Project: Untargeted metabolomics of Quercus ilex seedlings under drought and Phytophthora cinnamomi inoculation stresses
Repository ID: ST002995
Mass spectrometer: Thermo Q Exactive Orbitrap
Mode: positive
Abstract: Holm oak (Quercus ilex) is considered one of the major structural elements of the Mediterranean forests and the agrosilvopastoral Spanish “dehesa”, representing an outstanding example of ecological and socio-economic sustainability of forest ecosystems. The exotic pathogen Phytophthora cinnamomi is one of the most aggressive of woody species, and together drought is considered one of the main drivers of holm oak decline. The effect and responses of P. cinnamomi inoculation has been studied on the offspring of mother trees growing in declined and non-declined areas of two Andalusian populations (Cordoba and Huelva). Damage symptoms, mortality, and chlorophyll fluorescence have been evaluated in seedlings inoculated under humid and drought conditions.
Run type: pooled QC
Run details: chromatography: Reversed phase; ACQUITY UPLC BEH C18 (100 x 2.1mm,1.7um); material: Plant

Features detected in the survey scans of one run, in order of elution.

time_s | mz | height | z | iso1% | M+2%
649 | 325.2707 | 4.2e6 | 1 | 21 | -
649 | 369.2967 | 3.5e6 | 1 | 21 | -
649 | 413.3228 | 2.9e6 | 1 | 27 | -
650 | 292.2605 | 3.8e6 | 1 | 19 | -
650 | 270.2786 | 2.3e6 | 1 | 18 | -
651 | 408.3076 | 5.8e6 | 1 | 22 | -
651 | 162.9913 | 2.7e6 | - | - | -
651 | 228.1954 | 2.2e6 | - | - | -
651 | 250.1772 | 1.4e6 | - | - | -
651 | 483.3800 | 1.5e6 | 1 | 36 | -
652 | 367.2811 | 2.5e6 | 1 | 22 | -
653 | 318.2762 | 1.0e7 | 1 | 21 | -
653 | 162.9912 | 2.8e6 | - | - | -
653 | 296.2943 | 3.7e6 | 1 | 21 | -
653 | 305.2446 | 1.9e6 | 1 | 24 | -
654 | 323.2551 | 2.8e6 | 1 | 20 | -
654 | 337.3068 | 2.3e6 | 1 | 22 | -
655 | 408.3075 | 4.8e6 | 1 | 23 | -
655 | 228.1954 | 2.0e6 | - | - | -
655 | 250.1772 | 1.4e6 | - | - | -
655 | 379.3175 | 7.2e6 | 1 | 23 | -
655 | 367.2811 | 2.5e6 | 1 | 29 | -
656 | 284.2942 | 1.7e6 | 1 | 21 | -
656 | 306.2761 | 2.0e6 | 1 | 21 | -
657 | 335.2914 | 2.2e6 | - | - | -
657 | 349.2705 | 2.0e6 | - | - | -
658 | 503.3696 | 1.5e6 | 1 | 26 | -
658 | 125.9860 | 1.1e7 | - | - | -
658 | 625.5865 | 2.5e6 | 1 | 48 | -
658 | 341.1993 | 2.4e6 | 1 | 19 | 25
658 | 466.5336 | 1.9e6 | 1 | 33 | -
658 | 373.2258 | 1.5e6 | - | - | -
658 | 437.3229 | 3.8e6 | 1 | 24 | -
658 | 327.2200 | 3.6e6 | 1 | 21 | -
658 | 481.3489 | 2.7e6 | 1 | 30 | -
658 | 350.3022 | 2.2e6 | 1 | 24 | -
658 | 525.3750 | 1.7e6 | 1 | 27 | -
658 | 393.2966 | 1.4e6 | 1 | 22 | -
659 | 467.2430 | 1.4e6 | 1 | 36 | -
660 | 284.2942 | 8.8e6 | 1 | 21 | -
661 | 367.2150 | 2.1e6 | 1 | 28 | 26
661 | 321.2095 | 1.5e6 | - | - | -
661 | 463.3535 | 1.5e6 | 1 | 31 | -
661 | 353.2355 | 1.5e6 | - | - | -
662 | 310.3098 | 8.2e6 | 1 | 22 | -
662 | 429.2392 | 5.2e6 | 1 | 27 | -
662 | 450.3568 | 3.2e6 | 1 | 33 | -
662 | 803.5418 | 2.0e6 | 1 | 60 | -
662 | 425.3769 | 1.9e6 | 1 | 25 | -
663 | 423.3610 | 1.3e6 | - | - | -
663 | 371.3148 | 2.8e6 | 1 | 23 | -
666 | 494.5649 | 1.3e7 | 1 | 37 | 7
666 | 481.2832 | 2.6e6 | 1 | 33 | -
667 | 358.3072 | 1.5e6 | - | - | -
667 | 125.9860 | 1.2e7 | - | - | -
670 | 508.5806 | 1.4e6 | 1 | 43 | -
670 | 679.5471 | 4.6e6 | 1 | 42 | 8
673 | 162.9913 | 2.8e6 | - | - | -
676 | 355.2514 | 1.9e6 | 1 | 23 | -
676 | 369.2305 | 1.5e6 | - | - | -
678 | 419.3147 | 4.2e6 | 1 | 27 | -
678 | 457.2705 | 2.1e6 | 1 | 30 | -
678 | 536.6117 | 1.7e6 | 1 | 37 | -
679 | 338.3411 | 1.2e7 | 1 | 25 | 3
679 | 376.2968 | 2.2e6 | 1 | 29 | -
680 | 125.9860 | 1.2e7 | - | - | -
682 | 125.9860 | 1.2e7 | - | - | -
682 | 455.3122 | 2.6e6 | 1 | 26 | -
683 | 149.0069 | 1.8e6 | 1 | 14 | -
686 | 304.2993 | 1.8e6 | - | - | -
686 | 116.9817 | 1.3e6 | - | - | -
688 | 162.9912 | 3.1e6 | - | - | -
688 | 149.0068 | 1.5e6 | - | - | -
691 | 603.5423 | 1.7e6 | 1 | 47 | -
692 | 125.9860 | 1.3e7 | - | - | -
693 | 469.3279 | 9.7e6 | 1 | 28 | 5
693 | 447.3451 | 2.5e6 | 1 | 23 | -
695 | 362.3385 | 1.4e6 | - | - | -
696 | 441.3329 | 2.7e6 | 1 | 29 | -
705 | 149.0069 | 1.8e6 | - | - | -
707 | 631.5736 | 9.2e6 | 1 | 39 | 10
719 | 149.0057 | 2.1e6 | - | - | -
721 | 125.9860 | 1.3e7 | - | - | -
721 | 961.8023 | 4.8e6 | 1 | 64 | 24
722 | 569.3802 | 4.4e6 | 1 | 45 | 10
723 | 492.8833 | 1.5e6 | - | - | -
723 | 475.4137 | 1.3e6 | - | - | -
723 | 513.3695 | 9.3e6 | 1 | 34 | -
723 | 492.4402 | 4.1e6 | 1 | 37 | -
724 | 685.4345 | 8.6e6 | 1 | 46 | 8
724 | 722.5260 | 2.8e6 | 1 | 46 | -
724 | 663.4522 | 2.3e6 | 1 | 45 | -
726 | 929.8241 | 2.6e6 | 1 | 62 | 24
729 | 116.9817 | 1.4e6 | - | - | -
739 | 430.9129 | 1.7e6 | - | - | -
742 | 88.1119 | 7.3e6 | - | - | -
743 | 362.9256 | 2.4e6 | - | - | -
744 | 173.0781 | 5.7e6 | - | - | -
744 | 220.9341 | 9.1e6 | - | - | -
750 | 288.9216 | 7.5e6 | - | - | -
750 | 125.9860 | 1.3e7 | - | - | -
750 | 236.0711 | 2.7e6 | - | - | -
750 | 281.0476 | 2.1e6 | - | - | -
751 | 215.0521 | 2.3e6 | - | - | -
751 | 116.1431 | 2.4e6 | - | - | -
752 | 211.1300 | 1.4e6 | - | - | -
752 | 125.9860 | 1.3e7 | - | - | -
755 | 184.9730 | 6.0e6 | - | - | -
755 | 163.0127 | 2.5e6 | - | - | -
755 | 362.8746 | 1.4e6 | - | - | -
756 | 142.0347 | 1.2e7 | - | - | -
756 | 167.0581 | 4.8e6 | - | - | -
756 | 174.0608 | 1.8e6 | - | - | -
756 | 137.0657 | 3.6e6 | - | - | -
757 | 129.0520 | 7.2e6 | - | - | -
758 | 151.0812 | 2.4e6 | - | - | -
758 | 272.9057 | 2.3e6 | - | - | -
761 | 475.4138 | 2.6e6 | 1 | 34 | -
761 | 350.8920 | 1.6e6 | - | - | -
761 | 107.0489 | 1.5e6 | - | - | -
761 | 562.5189 | 1.5e6 | 1 | 48 | -
761 | 599.5137 | 1.5e6 | 1 | 38 | -
762 | 151.0448 | 5.2e6 | - | - | -
762 | 424.8960 | 2.1e6 | - | - | -
762 | 300.9043 | 1.6e6 | - | - | -
762 | 576.5342 | 1.6e6 | 1 | 41 | -
762 | 560.5026 | 1.5e6 | 1 | 39 | -
762 | 615.4287 | 1.5e6 | - | - | -
762 | 141.0883 | 1.5e6 | - | - | -
762 | 125.9860 | 1.3e7 | - | - | -
762 | 356.9087 | 3.4e6 | - | - | -
762 | 158.1536 | 2.3e6 | - | - | -
762 | 119.0551 | 3.8e6 | - | - | -
763 | 152.9468 | 6.2e6 | - | - | -
763 | 232.9171 | 2.2e6 | - | - | -
764 | 122.0962 | 3.4e6 | - | - | -
764 | 202.1798 | 3.9e6 | - | - | -
764 | 166.0612 | 3.6e6 | - | - | -
765 | 108.0805 | 2.4e6 | - | - | -
766 | 304.2994 | 1.9e6 | - | - | -
766 | 164.9297 | 1.1e7 | - | - | -
766 | 217.1041 | 1.8e6 | - | - | -
767 | 102.1275 | 9.5e6 | - | - | -
768 | 168.9955 | 1.9e6 | - | - | -
768 | 551.4426 | 1.8e6 | 1 | 48 | -
770 | 199.1301 | 1.7e6 | - | - | -
771 | 125.9860 | 1.3e7 | - | - | -
772 | 294.8876 | 1.6e6 | - | - | -
773 | 119.0187 | 3.5e6 | - | - | -
773 | 262.9066 | 1.6e6 | - | - | -
773 | 116.9898 | 1.3e6 | - | - | -
774 | 105.0395 | 4.8e6 | - | - | -
775 | 129.0300 | 1.8e6 | - | - | -
776 | 203.1131 | 1.5e6 | - | - | -
776 | 157.0832 | 3.4e6 | - | - | -
777 | 139.0727 | 4.3e6 | 1 | 8 | -
777 | 161.0292 | 4.1e6 | - | - | -
777 | 185.0417 | 3.0e6 | - | - | -
777 | 144.0323 | 1.8e6 | - | - | -
777 | 135.0383 | 1.8e6 | - | - | -
777 | 88.0755 | 1.5e6 | - | - | -
777 | 269.0967 | 1.4e6 | - | - | -
777 | 171.0988 | 1.6e6 | - | - | -
778 | 252.9603 | 1.9e6 | - | - | -
779 | 120.9659 | 5.4e6 | - | - | -
779 | 162.9913 | 3.9e6 | - | - | -
779 | 185.1145 | 8.0e6 | - | - | -
779 | 183.0988 | 5.2e6 | - | - | -
779 | 236.9443 | 3.7e6 | - | - | -
779 | 197.0781 | 1.4e6 | - | - | -
779 | 204.9182 | 2.7e6 | - | - | -
779 | 185.0056 | 1.6e6 | - | - | -
781 | 298.9149 | 1.6e6 | - | - | -
781 | 246.9434 | 4.1e6 | - | - | -
781 | 282.9047 | 2.2e6 | - | - | -
782 | 214.9171 | 1.3e6 | - | - | -
782 | 163.0273 | 2.4e6 | - | - | -
783 | 144.9806 | 8.7e6 | - | - | -
783 | 171.0331 | 8.1e6 | - | - | -
783 | 182.0287 | 2.9e6 | - | - | -
783 | 209.9835 | 2.3e6 | - | - | -
783 | 278.9698 | 2.0e6 | - | - | -
783 | 195.0175 | 1.6e6 | - | - | -
783 | 304.8942 | 1.5e6 | - | - | -
783 | 176.0226 | 1.4e6 | - | - | -
783 | 167.0224 | 1.1e7 | - | - | -
783 | 175.0253 | 4.9e6 | - | - | -
783 | 118.9899 | 2.1e6 | - | - | -
783 | 141.0022 | 2.1e6 | - | - | -
783 | 116.9900 | 2.1e6 | - | - | -
783 | 102.9700 | 5.4e6 | - | - | -
784 | 70.9802 | 6.3e6 | - | - | -
784 | 118.9815 | 1.7e6 | - | - | -
784 | 214.9625 | 2.8e6 | - | - | -
784 | 174.0319 | 3.1e6 | - | - | -
784 | 236.9065 | 2.1e6 | - | - | -
784 | 338.2318 | 1.7e6 | - | - | -
784 | 121.0170 | 6.7e6 | - | - | -
784 | 88.9908 | 4.9e6 | - | - | -
785 | 168.9570 | 9.2e6 | - | - | -
